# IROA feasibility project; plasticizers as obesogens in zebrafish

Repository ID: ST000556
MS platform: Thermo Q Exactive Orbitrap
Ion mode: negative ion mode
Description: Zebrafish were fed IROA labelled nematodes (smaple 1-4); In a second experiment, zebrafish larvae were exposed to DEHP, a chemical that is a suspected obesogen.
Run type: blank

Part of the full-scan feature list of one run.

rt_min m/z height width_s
5.06 150.983 1.4e4 5
5.06 116.949 1.3e4 6
5.06 270.994 1.3e4 3
5.06 180.900 1.3e4 3
5.06 269.854 1.3e4 1
5.06 118.992 2.4e4 37
5.06 114.989 1.8e4 2
5.06 419.906 1.5e4 5
5.06 346.888 1.3e4 7
5.07 111.020 1.3e4 4
5.07 80.974 3.9e4 127
5.08 299.859 1.4e4 4
5.08 434.869 8.9e3 2
5.08 148.943 1.8e4 4
5.08 117.115 1.6e4 2
5.08 524.861 1.5e4 2
5.09 160.918 1.8e4 1
5.10 352.931 2.1e4 2
5.10 180.999 1.9e4 3
5.10 91.026 1.3e4 15
5.11 103.999 1.6e4 3
5.12 358.947 1.3e4 1
5.13 378.919 1.4e4 3
5.13 176.953 1.3e4 6
5.13 524.862 1.4e4 1
5.13 219.893 2.5e4 1
5.13 440.885 1.9e4 2
5.14 100.988 8.2e4 13
5.14 126.944 1.4e4 5
5.14 116.949 1.2e4 4
5.15 208.937 1.3e4 5
5.16 226.928 1.9e4 1
5.17 246.970 2.9e4 17
5.17 114.984 8.9e3 2
5.17 91.995 1.2e4 2
5.18 340.936 2.3e4 3
5.18 260.969 8.7e3 3
5.19 269.855 1.3e4 2
5.19 119.947 1.3e4 3
5.19 117.114 1.8e4 2
5.19 90.980 1.4e4 9
5.19 91.093 1.4e4 1
5.19 313.945 1.7e4 2
5.20 434.869 8.6e3 4
5.20 230.975 2.5e4 1
5.20 263.939 1.9e4 2
5.20 334.877 1.3e4 1
5.20 136.932 1.9e4 2
5.21 238.913 1.5e4 2
5.21 102.949 1.5e4 7
5.21 117.016 1.4e4 2
5.21 144.945 1.9e4 2
5.21 140.980 1.7e4 2
5.22 112.989 1.6e4 4
5.22 310.917 1.2e4 2
5.22 220.948 9.5e3 1
5.23 196.941 1.9e4 2
5.23 258.915 1.4e4 1
5.23 146.966 1.1e4 8
5.23 178.884 1.0e4 10
5.24 330.922 1.9e4 2
5.24 119.947 1.4e4 1
5.25 100.988 8.2e4 2
5.25 198.894 2.8e4 2
5.25 310.931 2.3e4 2
5.25 114.984 8.8e3 8
5.26 111.020 1.3e4 4
5.26 258.971 1.5e4 2
5.26 117.019 1.5e4 2
5.26 152.958 8.8e3 2
5.27 144.945 2.0e4 1
5.28 170.921 1.4e4 1
5.28 346.887 1.4e4 1
5.29 344.879 1.8e4 1
5.29 150.983 1.5e4 2
5.29 116.949 1.1e4 9
5.29 642.859 1.4e4 1
5.30 100.988 8.2e4 5
5.30 148.943 1.9e4 2
5.30 263.939 1.8e4 3
5.31 127.015 1.6e4 4
5.31 229.916 1.3e4 5
5.32 144.975 3.4e4 19
5.32 446.898 2.3e4 2
5.32 102.948 1.3e4 2
5.32 198.917 1.3e4 3
5.32 238.877 2.4e4 6
5.32 178.884 1.7e4 2
5.33 230.975 1.9e4 2
5.33 116.949 1.4e4 3
5.33 117.019 1.6e4 1
5.34 219.949 1.8e4 2
5.35 310.917 1.4e4 9
5.35 157.979 2.3e4 1
5.35 419.906 1.6e4 1
5.35 352.931 1.7e4 2
5.36 129.976 1.4e4 4
5.36 94.980 1.4e4 2
5.36 202.950 8.7e3 5
5.36 88.902 7.6e4 3
5.36 298.916 2.2e4 4
5.37 146.966 8.8e3 1
5.37 100.988 8.0e4 5
5.38 222.936 2.4e4 5
5.38 212.966 1.6e4 4
5.38 290.933 1.7e4 7
5.39 100.985 2.2e4 8
5.39 263.939 1.7e4 1
5.39 117.114 1.6e4 2
5.39 162.839 1.6e4 1
5.39 90.912 1.2e4 1
5.40 642.859 1.6e4 2
5.40 117.016 1.3e4 11
5.40 208.937 1.2e4 3
5.40 89.076 5.4e4 3
5.40 302.898 1.6e4 2
5.41 116.950 1.4e4 3
5.41 316.947 1.4e4 1
5.41 117.018 1.8e4 2
5.42 120.002 2.2e4 2
5.42 144.945 2.0e4 1
5.42 219.949 1.8e4 2
5.42 114.984 1.4e4 5
5.43 146.966 1.1e4 9
5.43 238.913 1.4e4 2
5.43 260.897 1.3e4 3
5.44 372.901 1.3e4 4
5.44 100.988 8.1e4 3
5.44 440.885 1.8e4 6
5.45 118.992 2.0e4 12
5.45 308.915 2.0e4 6
5.46 126.944 1.3e4 6
5.46 346.887 1.3e4 3
5.47 244.925 1.3e4 3
5.47 252.907 1.3e4 5
5.48 117.018 1.4e4 4
5.48 112.989 1.8e4 3
5.49 299.859 1.3e4 3
5.49 100.988 8.3e4 14
5.49 162.989 2.1e4 7
5.49 269.855 1.4e4 3
5.50 352.907 8.9e3 2
5.50 231.978 2.0e4 4
5.51 334.877 1.4e4 7
5.51 128.035 1.3e4 7
5.52 117.017 1.4e4 9
5.53 310.917 1.3e4 5
5.53 524.863 1.3e4 4
5.56 314.931 1.1e4 1
5.57 119.947 1.3e4 3
5.57 219.893 2.3e4 3
5.57 112.989 1.7e4 2
5.57 94.980 1.5e4 2
5.58 202.950 9.4e3 7
5.59 230.975 1.8e4 3
5.60 136.932 2.1e4 1
5.60 198.894 2.0e4 7
5.60 88.901 5.5e4 3
5.60 144.991 1.3e4 7
5.60 286.934 1.9e4 3
5.61 310.917 1.4e4 5
5.61 157.979 2.0e4 2
5.61 148.944 1.7e4 2
5.61 120.002 2.0e4 3
5.61 116.851 1.4e4 2
5.61 90.980 1.3e4 7
5.62 310.930 2.3e4 1
5.62 308.930 2.1e4 2
5.62 302.898 1.6e4 1
5.63 180.999 2.0e4 2
5.63 87.019 1.5e4 2
5.63 86.007 1.1e4 3
5.64 154.946 1.3e4 1
5.65 208.917 3.0e4 7
5.65 101.007 2.3e4 5
5.66 374.912 2.3e4 11
5.66 117.114 1.4e4 1
5.66 208.937 1.2e4 3
5.68 440.885 1.8e4 6
5.69 330.922 1.7e4 3
5.69 524.861 1.1e4 3
5.69 269.855 1.4e4 6
5.70 246.944 2.5e4 28
5.71 238.877 2.3e4 7
5.72 88.901 7.6e4 3
5.72 310.917 1.3e4 4
5.73 219.893 2.3e4 2
5.73 160.918 1.7e4 3
5.74 100.988 7.2e4 4
5.74 117.115 1.2e4 1
5.75 88.901 8.4e4 1
5.75 100.985 2.1e4 3
5.75 299.859 1.6e4 1
5.75 340.937 2.4e4 7
5.77 91.027 1.2e4 2
5.77 320.923 1.1e4 2
5.78 160.842 1.7e4 2
5.78 91.995 1.2e4 8
5.79 313.946 1.4e4 4
5.79 229.916 1.2e4 5
5.79 92.025 3.3e4 5
5.80 302.898 1.8e4 6
5.82 219.893 2.0e4 7
5.82 170.922 1.2e4 3
5.82 242.906 1.2e4 3
5.83 92.025 4.0e4 2
5.83 352.931 1.8e4 1
5.83 226.928 1.8e4 3
5.83 137.981 1.7e4 4
5.84 419.906 1.2e4 4
5.84 100.988 6.0e4 5
5.86 199.937 1.5e4 3
5.86 178.884 1.4e4 6
5.87 100.988 5.9e4 1
5.87 269.854 1.5e4 1
5.87 217.962 1.5e4 3
5.88 100.988 5.1e4 2
5.88 219.949 1.3e4 3
5.88 89.076 8.5e4 2
5.89 189.999 2.9e4 9
5.89 105.019 1.3e4 4
5.90 446.901 1.4e4 1
5.90 144.992 1.2e4 3
5.90 104.007 1.2e4 3
5.91 229.963 1.6e4 1
5.91 320.923 1.1e4 3
5.91 90.912 9.5e3 2
5.92 100.988 4.9e4 3
5.92 144.976 1.9e4 2
5.92 91.093 1.5e4 2
5.92 117.115 1.3e4 2
5.93 238.877 2.4e4 2
5.93 219.893 2.0e4 2
5.94 330.922 1.7e4 3
5.95 89.077 6.0e4 1
5.95 156.962 2.2e4 24
5.96 299.859 1.3e4 1
5.97 269.855 1.2e4 3
5.97 92.007 7.5e4 77
5.98 128.959 1.6e4 6
5.98 90.980 1.5e4 4
5.98 130.998 1.3e4 3
5.98 198.918 1.3e4 2
5.98 101.024 1.2e4 2
5.99 100.988 4.9e4 2
6.00 101.007 4.0e4 65
6.00 162.004 1.6e4 2
6.01 100.988 4.7e4 2
6.01 197.940 1.6e4 1
6.01 211.981 4.1e4 52
6.01 148.943 1.9e4 24
6.01 308.930 1.3e4 9
6.02 180.900 1.4e4 1
6.02 299.859 1.1e4 5
6.03 184.970 2.8e4 34
6.03 94.980 1.8e4 5
6.03 305.941 2.2e4 19
6.03 328.907 1.9e4 4
6.04 185.020 2.6e4 34
6.04 308.914 2.2e4 5
6.04 134.009 2.4e4 36
6.04 229.963 1.5e4 2
6.04 352.931 1.2e4 3
6.04 174.004 3.6e4 31
6.04 198.894 1.7e4 2
6.05 155.010 5.0e4 41
6.05 100.988 4.1e4 3
6.05 222.936 1.8e4 2
6.05 278.980 9.9e3 4
6.06 132.868 1.4e4 1
6.08 89.024 3.8e4 57
6.08 231.025 3.7e4 45
6.08 144.975 1.7e4 1
6.08 188.020 1.0e4 5
6.08 231.956 2.5e4 22
6.08 149.009 5.8e4 45
6.09 88.901 7.1e4 1
6.09 103.014 6.8e4 112
6.09 210.998 1.1e4 2
6.09 115.999 6.0e4 55
6.10 92.025 8.0e4 14
6.10 86.007 1.9e4 22
6.10 151.014 1.1e4 2
6.11 198.894 1.8e4 1
6.11 317.941 1.3e4 1
6.11 104.007 1.3e4 2
6.11 143.009 1.9e4 3
6.11 85.012 1.2e4 2
6.12 642.858 1.3e4 4
6.12 258.915 1.3e4 3
6.12 149.028 1.1e4 2
6.12 103.999 2.5e4 21
6.12 201.015 4.2e4 49
6.12 203.031 1.3e4 6
6.13 112.999 8.5e4 175
6.13 196.941 1.9e4 4
6.13 188.933 9.9e3 4
6.13 316.947 1.4e4 2
6.14 88.899 6.2e4 2
6.14 100.988 3.6e4 2
6.14 187.992 1.2e4 5
6.15 146.010 6.8e4 51
6.15 117.019 2.9e4 13
6.15 140.980 1.7e4 11
6.15 92.928 1.0e4 8
6.15 88.901 6.0e4 1
6.15 328.907 1.8e4 3
6.15 642.858 1.0e4 1
6.16 248.909 1.2e4 3
6.16 198.918 1.1e4 4
6.17 230.041 1.1e4 3
6.18 157.979 2.0e4 1
6.18 200.934 1.7e4 3
6.18 73.996 1.6e4 5
6.18 213.015 1.2e4 1
6.18 131.018 2.0e4 21
6.18 159.979 1.1e4 2
6.19 241.992 1.1e4 2
6.19 162.004 1.2e4 5
6.20 440.887 1.4e4 5
6.20 221.940 1.6e4 2
6.20 172.025 1.2e4 1
6.20 228.026 1.2e4 3
6.21 158.009 5.3e4 49
6.21 204.014 1.9e4 10
6.21 91.093 1.4e4 2
6.21 113.110 1.1e4 2
6.21 115.023 1.0e4 2
6.21 127.999 4.4e4 33
6.21 258.915 1.4e4 3
6.21 90.912 1.3e4 1
6.22 219.026 1.2e4 4
6.22 74.024 2.5e4 67
6.22 104.035 1.9e4 7
6.22 189.015 1.0e4 3
6.22 89.077 1.8e4 2
6.22 215.994 1.2e4 2
6.23 186.003 1.1e4 7
6.23 202.950 1.1e4 4
6.23 98.035 1.0e4 6
6.23 118.966 1.2e4 2
6.24 132.995 1.7e4 2
6.24 197.940 1.4e4 3
6.24 283.069 1.0e4 1
6.25 317.942 1.5e4 2
6.25 133.014 5.1e4 72
6.25 300.901 1.0e4 2
6.26 133.033 9.9e3 3
6.26 299.859 9.7e3 2
6.26 536.897 1.5e4 3
6.27 261.036 1.1e4 8
6.27 178.036 9.3e3 3
6.27 142.034 1.1e4 1
6.27 186.002 1.1e4 2
6.28 100.988 3.7e4 2
6.28 160.025 3.5e4 54
6.28 97.004 3.3e4 69
6.28 128.010 1.6e4 6
6.28 189.015 1.0e4 2
6.28 136.909 9.9e3 3
6.28 244.057 1.0e4 3
6.29 91.093 1.4e4 3
6.29 113.110 1.0e4 2
6.29 88.899 8.6e4 1
6.29 144.975 1.4e4 2
6.29 90.912 1.2e4 3
6.29 101.035 1.2e4 4
6.29 112.860 9.4e3 2
6.30 115.015 4.2e4 93
6.30 89.077 2.5e4 1
6.30 167.991 1.3e4 1
6.30 154.928 1.3e4 1
6.31 176.020 1.8e4 2
6.31 83.036 1.1e4 6
6.31 198.918 1.1e4 1
6.31 217.046 9.9e3 1
6.31 142.026 1.6e4 2
6.31 188.933 1.0e4 9
6.32 160.976 1.3e4 1
6.32 90.019 1.1e4 2
6.32 90.008 9.3e3 2
6.32 202.047 9.2e3 6
6.33 197.940 1.8e4 3
6.33 102.948 1.7e4 4
6.33 191.031 9.9e3 4
6.33 133.025 1.0e4 2
6.33 161.057 1.0e4 3
6.33 144.042 1.0e4 1
6.33 142.946 9.9e3 2
6.34 88.965 8.5e4 3
6.34 91.029 1.4e4 1
6.34 188.020 1.1e4 6
6.35 258.037 1.8e4 3
6.35 230.041 1.5e4 2
6.35 127.999 2.9e4 4
6.35 230.899 9.8e3 4
6.36 92.007 7.1e4 26
6.36 205.046 9.6e3 5
6.36 128.010 1.4e4 6
6.36 103.040 1.0e4 5
